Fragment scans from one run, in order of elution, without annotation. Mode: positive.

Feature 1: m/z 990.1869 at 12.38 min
117.0906 12
157.1182 12
159.1378 16
175.1341 13
233.1705 21
244.1659 20
293.2054 14
302.7104 12
331.2307 13
447.2964 14
563.3725 21
737.4975 15
795.5563 18
853.5824 20
987.2010 66
987.7089 64
988.2131 66
990.1874 100

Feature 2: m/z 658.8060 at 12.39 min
115.0758 16
117.0922 13
175.1311 18
226.9510 6
283.2578 6
291.2091 7
298.9622 6
309.2766 100
310.2787 9
311.2934 25
331.2093 5
343.2278 11
389.2406 6
496.3303 6
592.5212 6
627.4999 6
655.5173 9
656.5370 12

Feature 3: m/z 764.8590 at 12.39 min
117.0915 59
157.1215 39
175.1310 43
233.1755 34
302.2082 40
305.8728 31
309.2762 32
389.2448 39
409.2659 47
438.2888 51
438.7866 42
447.2953 53
505.3312 49
554.3648 33
621.4095 38
679.4581 59
737.4984 72
764.8525 100

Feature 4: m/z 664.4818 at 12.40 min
117.0891 55
157.1217 26
175.1330 92
186.1217 26
233.1728 56
273.1878 27
291.2142 26
309.2768 53
310.2831 31
365.1323 39
389.2482 43
447.2900 71
505.3347 56
563.3741 37
564.3760 27
621.4174 75
622.4232 24
662.6068 100

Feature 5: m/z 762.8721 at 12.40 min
117.0916 56
175.1320 100
186.1224 46
233.1742 71
251.1836 30
291.2142 27
331.2223 31
389.2502 34
438.2863 27
447.2914 45
467.3046 47
505.3333 40
525.3448 27
563.3767 42
621.4146 34
679.4587 54
737.4966 66
738.4996 27

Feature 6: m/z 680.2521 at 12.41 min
337.1030 39
338.1070 9
365.1337 100
366.1360 19

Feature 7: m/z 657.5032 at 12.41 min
133.0852 8
175.1442 14
289.1575 8
309.2779 100
310.2758 22
311.2931 22
329.1967 9
331.2067 10
343.2204 14
345.2055 9
346.2012 10
371.2593 12
373.2349 9
447.2903 12
505.3273 10
613.5214 8
654.5275 24
655.5241 22

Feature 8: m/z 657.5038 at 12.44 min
175.1345 9
218.9239 8
226.9479 13
233.1756 8
236.1309 9
309.2780 100
310.2759 24
311.2916 18
338.1070 13
339.1163 10
395.3648 10
397.3866 10
459.3736 11
627.5012 13
654.5372 40
655.5282 26
655.5800 11
657.5020 24

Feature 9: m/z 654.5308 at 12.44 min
309.2745 10
337.1023 100
338.1070 41
339.1072 5
343.2216 4
651.5519 7

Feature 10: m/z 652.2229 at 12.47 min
337.1031 100
338.1063 20

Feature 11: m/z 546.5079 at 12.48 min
173.1267 5
183.1360 8
227.1946 6
283.2629 100
284.2654 24
286.1461 5
293.1705 7
311.2448 5
337.0991 41
338.0914 6
343.2260 10
544.5198 7

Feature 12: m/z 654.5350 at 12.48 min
309.2767 13
337.1035 100
338.1078 49
339.1100 6
651.5578 5
654.5385 14

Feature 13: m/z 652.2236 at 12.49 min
337.1038 100
338.1076 22

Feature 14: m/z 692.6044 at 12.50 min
112.0847 5
216.9198 7
255.2316 100
256.2307 8
283.1640 4
283.2635 25
284.2741 6
297.2753 12
309.2846 9
311.2799 4
337.1053 5
496.3253 4
677.4598 5
689.5732 4
690.5524 9
692.6028 12

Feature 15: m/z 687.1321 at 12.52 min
117.0897 33
157.1037 24
175.1329 23
186.1279 15
247.8266 16
273.1871 19
302.7080 19
389.2496 23
409.2644 16
438.2941 17
447.2901 16
496.3277 21
505.3323 21
621.4170 17
666.6277 24
679.4618 24
685.4368 100
687.1397 27

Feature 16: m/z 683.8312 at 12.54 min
115.0750 40
157.1211 35
175.1321 46
233.1732 96
337.1024 32
338.1073 49
365.1338 72
366.1380 100
389.2468 48
447.2895 48
467.3097 31
505.3388 34
607.3934 43
608.3906 35
663.4500 53
664.4537 73
679.4584 54
681.5325 40

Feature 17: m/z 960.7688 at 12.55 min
113.0630 9
158.9680 7
216.9249 8
233.1692 8
279.1682 8
284.1718 7
297.2636 12
300.1485 7
309.2745 100
310.2819 17
310.3051 13
311.2807 10
337.0986 16
407.3314 7
575.3674 8
598.8345 7
957.7119 12
960.7796 21

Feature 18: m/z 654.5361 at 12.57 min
309.2782 8
317.1690 6
337.1038 100
338.1051 42
339.1088 10
340.1114 5
651.5400 4
654.5335 18

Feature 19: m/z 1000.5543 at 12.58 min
117.0949 6
337.1039 100
338.1077 22
339.1112 4
685.4371 16
686.4354 5

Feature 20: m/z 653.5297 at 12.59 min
337.1032 100
338.1056 17
651.5461 6
653.5279 30

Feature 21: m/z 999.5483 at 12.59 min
337.1031 100
338.1069 20
685.4314 11

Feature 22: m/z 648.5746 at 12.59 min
255.2321 35
283.2609 5
337.1031 100
338.1053 12

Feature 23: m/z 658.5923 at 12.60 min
99.0444 6
161.0955 6
175.1310 10
216.9249 9
281.2422 8
309.2787 100
309.3256 6
310.2838 16
311.2919 28
317.1399 6
317.1731 23
373.2333 7
413.2594 6
458.1689 5
495.2716 9
551.3342 6
654.5359 12
655.5297 10

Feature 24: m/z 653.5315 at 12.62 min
283.2567 5
337.1036 100
338.1072 25
651.5536 6
653.5330 41

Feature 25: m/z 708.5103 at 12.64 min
117.0899 8
313.1974 5
365.1357 100
366.1400 21
367.1441 6
440.2038 4
495.2652 44
496.2690 13
551.3324 67
552.3319 25
607.3902 65
608.3941 30
663.4504 60
664.4576 21
665.4579 6
686.8024 6
705.5619 5
706.5754 8

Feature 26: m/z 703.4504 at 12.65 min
163.0785 18
177.1130 13
196.1225 10
215.1467 11
226.9489 17
267.1533 18
286.0116 11
307.2626 11
309.2805 23
311.2903 14
365.1377 100
495.2764 24
551.3259 18
607.3980 12
663.4590 12
685.4262 39
701.4585 11
701.5480 30

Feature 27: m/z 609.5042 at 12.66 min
158.9651 12
195.0987 7
205.1035 4
227.1218 5
240.2667 5
255.2247 6
283.2615 100
284.2664 15
293.1300 5
299.2505 5
337.1031 15
366.0147 5
485.3471 4
607.4775 6
607.5203 7
607.9163 12
609.5017 99

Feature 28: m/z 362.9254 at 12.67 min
105.0333 100
106.0371 13
163.0784 28
169.6461 4

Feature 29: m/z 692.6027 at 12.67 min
111.1162 4
189.1266 5
225.0827 4
226.9522 6
255.2313 100
256.2365 8
257.2194 6
283.2619 9
297.2778 17
309.2752 11
311.2950 12
379.2615 8
391.2662 4
438.3076 5
583.4143 5
689.4681 5
690.5355 10
690.5738 4

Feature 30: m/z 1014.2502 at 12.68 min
87.0417 30
115.0732 39
117.0923 40
157.1211 36
159.1383 35
175.1310 100
186.1224 49
233.1748 56
244.1623 56
273.1870 46
299.7307 55
302.2047 57
447.2845 34
505.3346 37
563.3780 51
738.5063 32
853.5758 35
1014.2538 57

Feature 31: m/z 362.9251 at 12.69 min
105.0345 100
154.0796 7
158.9627 12
158.9888 5
163.0727 38
164.0775 19
186.0990 6
280.1619 8
305.1795 4
346.2725 5

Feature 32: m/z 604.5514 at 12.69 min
90.9786 6
133.1085 8
144.0842 6
177.1656 7
195.1236 11
206.0530 7
255.2301 100
256.2358 14
261.1062 6
282.2246 7
291.1522 7
309.2756 8
312.2612 6
365.1330 33
366.1482 14
380.7360 7
503.3156 6
540.4400 6

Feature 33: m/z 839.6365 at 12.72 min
115.0744 45
117.0882 38
157.1211 44
175.1321 45
195.1477 26
233.1792 24
264.1746 19
291.2200 20
311.3114 22
349.2582 24
680.6210 27
737.5014 25
795.5408 30
796.5423 21
836.7144 29
837.6288 63
837.7029 33
839.6351 100

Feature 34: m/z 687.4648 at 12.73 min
117.0902 6
157.1206 6
244.1639 7
380.2423 9
389.2491 8
409.2683 10
438.2872 13
447.2916 11
496.3263 6
505.3329 10
525.3507 7
563.3773 9
564.3758 7
621.4210 9
679.4578 10
680.4548 7
685.4351 100
687.4655 28

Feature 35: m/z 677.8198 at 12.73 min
337.1024 41
338.1074 8
365.1351 100
366.1387 20
551.3278 5
607.3872 12
663.4534 28
664.4560 8

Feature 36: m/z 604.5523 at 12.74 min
93.0659 7
135.1178 7
173.1347 10
191.1398 10
199.1610 7
230.0083 6
233.0856 9
255.2312 100
256.2328 9
283.2607 8
291.1932 7
295.2018 11
307.2683 8
309.2744 7
317.2041 7
337.1022 11
365.1346 22
496.3416 7

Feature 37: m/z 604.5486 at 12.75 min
153.1267 5
167.1396 5
177.1082 5
177.1253 5
205.0474 7
219.0566 5
233.0725 5
255.2307 100
256.2316 28
283.2712 8
291.1099 6
295.2037 8
317.2008 7
318.2162 5
337.1021 7
365.1338 28
366.1395 19
417.3357 7

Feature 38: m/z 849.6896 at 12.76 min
127.1146 9
204.0640 10
215.1580 9
226.9561 24
261.1164 10
301.2577 10
309.2699 13
409.3213 10
423.2821 9
563.4121 13
565.4394 12
781.5811 11
845.6361 10
846.6216 12
847.2427 12
847.5956 10
847.6884 36
849.6872 100

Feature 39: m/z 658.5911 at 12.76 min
149.0968 10
193.1518 7
217.1158 8
218.9192 11
301.1490 7
303.1946 7
309.2753 100
310.2847 8
311.2926 15
317.1663 17
320.1970 7
329.2424 7
343.2292 8
347.2093 7
361.2425 12
363.2599 7
655.5240 10
656.5496 10

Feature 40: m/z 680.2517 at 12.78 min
117.0903 5
175.1314 6
233.1745 7
337.1021 48
338.1102 5
365.1332 100
366.1367 20
389.2519 6
447.2898 7
495.2640 10
505.3297 10
551.3252 10
552.3283 5
563.3751 9
607.3855 13
621.4146 7
663.4502 7

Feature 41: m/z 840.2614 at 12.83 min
99.0771 10
115.0786 10
117.0924 16
157.1232 14
175.1342 24
193.1424 14
233.1716 32
244.1663 12
291.2297 14
311.2905 12
447.3271 15
661.4547 13
795.5621 11
836.7309 20
837.6544 29
837.7227 27
838.6373 100
838.7114 22

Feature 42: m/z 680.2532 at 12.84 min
117.0906 10
175.1319 9
233.1757 7
337.1035 56
338.1066 12
365.1342 100
366.1371 17
389.2478 7
447.2890 7
495.2632 8
505.3290 8
551.3229 8
563.3734 8
607.3883 6
621.4180 7

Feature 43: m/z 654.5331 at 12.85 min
317.1711 9
337.1028 100
338.1072 50
339.1088 7
651.5531 5
652.5593 5
654.5363 17

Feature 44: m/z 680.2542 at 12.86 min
115.0771 5
117.0920 6
175.1322 6
233.1762 6
331.2128 4
337.1042 49
338.1082 12
365.1351 100
366.1380 28
367.1415 5
389.2497 7
447.2884 9
495.2688 5
505.3343 8
551.3235 6
563.3763 4
621.4131 8

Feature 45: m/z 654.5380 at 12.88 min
317.1760 4
337.1040 100
338.1068 37
651.5500 8
652.5529 5
654.5316 7

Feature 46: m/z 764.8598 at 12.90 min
117.0886 53
175.1340 100
186.1209 50
233.1760 82
291.2189 45
409.2622 44
429.2875 49
438.2819 47
438.7828 37
447.2901 54
496.3299 48
505.3488 41
563.3619 40
621.4114 59
641.4312 40
761.5662 37
762.8704 49
764.8582 68

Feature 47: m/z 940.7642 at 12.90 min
133.0982 10
252.1765 13
271.2612 9
283.2611 100
284.2671 26
285.2676 21
315.2999 10
327.2914 9
357.2724 8
424.3629 10
443.3442 10
748.5834 9
880.6437 9
936.7813 9
937.7059 16
937.7694 11
938.6689 13
940.7756 55

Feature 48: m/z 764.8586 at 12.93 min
99.0795 36
115.0771 30
117.0932 41
175.1324 58
233.1744 30
380.7483 40
389.2513 44
409.2628 44
409.7632 34
438.2846 39
447.2897 44
467.3037 32
505.3382 45
563.3727 44
621.4168 30
679.4583 62
737.4934 40
764.8567 100

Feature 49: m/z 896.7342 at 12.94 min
105.0357 12
124.1221 9
175.1310 12
226.9545 16
283.2601 100
284.2674 18
331.2231 10
388.2538 10
467.8071 10
555.3763 9
597.4127 9
621.4804 11
669.4924 10
775.5892 11
838.6451 13
893.7064 31
894.7127 16
896.7445 50

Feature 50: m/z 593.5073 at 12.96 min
105.0685 9
165.1284 7
207.1712 7
213.1507 9
219.2047 6
248.9902 6
251.1250 6
262.2571 16
263.0446 6
263.2541 6
283.1573 7
295.2039 11
310.3105 6
323.1797 6
337.1107 7
365.1417 6
591.5062 33
593.5043 100

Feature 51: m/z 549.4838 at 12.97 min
131.0703 11
154.0671 8
220.9503 6
227.1923 6
228.2043 6
242.9232 6
261.1056 7
283.2566 6
285.2665 7
337.1036 58
338.1035 6
339.1109 9
359.0294 6
365.1318 5
546.3517 6
549.4875 100

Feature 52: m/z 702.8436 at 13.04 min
117.0896 19
175.1311 22
177.1169 24
203.1864 13
233.1747 12
293.2081 11
311.2903 11
331.2074 11
365.1351 100
387.2302 13
397.3693 12
445.2864 13
505.3381 18
619.4052 11
621.4219 12
679.4401 13
700.5472 18
700.5948 11

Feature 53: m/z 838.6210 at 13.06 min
99.0788 33
157.1232 71
175.1352 49
226.9502 26
233.1749 54
247.8281 31
291.2165 32
311.2894 48
360.7526 30
362.9207 27
389.2432 39
430.9111 54
496.3328 32
566.9001 26
737.5004 30
795.5569 32
836.6463 36
836.7134 100

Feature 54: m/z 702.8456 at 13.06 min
117.0931 19
157.1244 29
175.1323 11
233.1666 9
291.2122 8
307.2671 13
365.1324 100
371.2487 12
389.2334 9
390.2682 9
430.9122 11
505.3347 21
525.3508 9
563.3688 8
619.4095 12
621.4260 12
678.4677 8
679.4557 10

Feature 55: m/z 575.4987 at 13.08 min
111.0921 9
121.0997 8
149.0931 6
206.8883 11
215.1470 8
217.0501 8
239.1493 6
261.1075 31
263.1666 7
282.2505 7
300.8967 6
311.2857 8
337.1027 100
338.1068 12
365.1347 42
366.1387 28
484.3543 8
575.4967 83

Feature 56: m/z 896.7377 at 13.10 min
117.0906 15
149.1290 7
173.1305 7
177.1171 8
226.9510 7
272.2667 8
283.2611 100
284.2713 16
285.2685 11
327.2945 6
415.3334 7
465.4049 6
471.3879 6
736.7023 6
893.6458 7
894.6818 8
894.7292 8
896.7257 40

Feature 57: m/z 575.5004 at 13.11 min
121.0982 8
145.0921 8
221.1490 8
244.9756 9
246.9967 8
249.1490 8
261.1089 58
264.0898 11
282.2737 8
337.1056 95
338.1065 30
339.1197 8
365.0755 8
365.1307 64
366.1310 9
367.1459 8
572.8931 8
575.4950 100

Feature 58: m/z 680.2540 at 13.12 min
337.1023 43
338.1066 9
365.1348 100
366.1381 21

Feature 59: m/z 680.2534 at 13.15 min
337.1031 46
338.1071 9
365.1347 100
366.1386 26
367.1404 5

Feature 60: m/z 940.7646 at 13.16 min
125.0956 11
158.9634 11
225.1562 12
226.9528 19
279.0978 9
283.2616 100
284.2697 39
300.2114 11
337.1036 16
441.1077 11
488.8649 12
609.4503 11
623.4852 11
686.5154 9
769.5328 11
785.9014 10
903.6559 11
940.7663 68

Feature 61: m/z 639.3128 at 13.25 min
86.0956 8
158.9609 23
159.9693 15
226.9509 13
232.9067 13
283.2660 22
300.8932 25
301.1187 12
302.9719 9
309.2784 12
313.2925 8
325.1962 84
337.1028 100
338.1020 9
340.3387 8
365.1376 11
636.5993 17
637.5966 9

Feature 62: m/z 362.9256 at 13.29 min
75.0305 6
90.9739 20
95.0434 7
105.0328 100
105.0676 5
106.0353 16
158.9637 7
163.0757 38
280.1105 5
305.1739 4
319.1605 4
322.1397 6
361.1914 5

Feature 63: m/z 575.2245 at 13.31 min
238.9004 5
261.1073 65
262.1113 5
337.1023 100
338.1068 20
365.1341 45
366.1386 16

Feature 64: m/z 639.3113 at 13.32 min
158.9597 10
218.9187 4
226.9548 10
232.9032 4
283.2546 9
296.8694 5
309.2746 5
323.1448 5
325.1982 100
326.2043 16
330.8427 4
337.1023 61
338.1140 7
434.7774 5
443.9531 4
456.7750 5
524.4443 4
546.7695 5

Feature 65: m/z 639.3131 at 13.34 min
160.9716 7
220.8919 6
244.1146 5
283.2649 7
295.1076 6
325.1963 80
325.2467 8
325.2963 9
326.2054 22
337.1023 100
338.1057 29
340.3534 5
365.1348 7
378.8610 6
399.0190 5
442.8496 5
544.6672 5
629.7322 6

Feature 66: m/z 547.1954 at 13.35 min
149.0573 4
233.0771 21
337.1029 100
338.1074 23

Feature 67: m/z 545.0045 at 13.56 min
149.0658 5
215.0262 5
233.0783 20
337.1030 100
338.1087 13
371.0894 4
399.0724 6
400.0721 4
417.0836 14

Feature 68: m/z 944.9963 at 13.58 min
107.9659 23
195.1163 24
311.2551 20
315.8790 15
337.1011 39
378.2172 23
386.7841 17
590.7611 18
650.6959 14
804.5576 19
820.3625 20
840.9447 16
942.9927 15
944.9929 100

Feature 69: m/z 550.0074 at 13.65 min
115.9584 4
133.9714 10
233.0757 12
337.1028 100
338.1078 30
526.9872 6

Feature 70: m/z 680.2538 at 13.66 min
337.1031 44
338.1060 9
365.1332 100
366.1369 23

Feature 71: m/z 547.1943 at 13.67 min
133.9708 9
149.0601 7
233.0774 15
337.1041 100
338.1053 14
339.1151 5
399.0755 4

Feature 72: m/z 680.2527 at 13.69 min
337.1017 43
338.1087 6
365.1351 100
366.1355 28
367.1402 4

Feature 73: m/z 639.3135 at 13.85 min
214.8852 6
325.1927 100
326.2006 24
337.1039 67
338.1007 11
365.1433 6
441.8345 6
445.1322 6
463.7283 7
497.8399 10
500.6875 7
500.7411 7
501.0558 12
509.9707 7
552.8333 7
576.6385 8
580.0123 7
592.8981 6

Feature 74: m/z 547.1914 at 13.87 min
233.0780 19
337.1039 100
338.1072 24

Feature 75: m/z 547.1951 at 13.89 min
233.0769 12
337.1042 100
338.1072 28
339.1005 6

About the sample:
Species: Homo sapiens
Mass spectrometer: maXis
Study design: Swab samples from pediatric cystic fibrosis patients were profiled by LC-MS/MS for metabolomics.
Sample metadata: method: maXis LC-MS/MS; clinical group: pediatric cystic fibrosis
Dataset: Pediatric CF samples
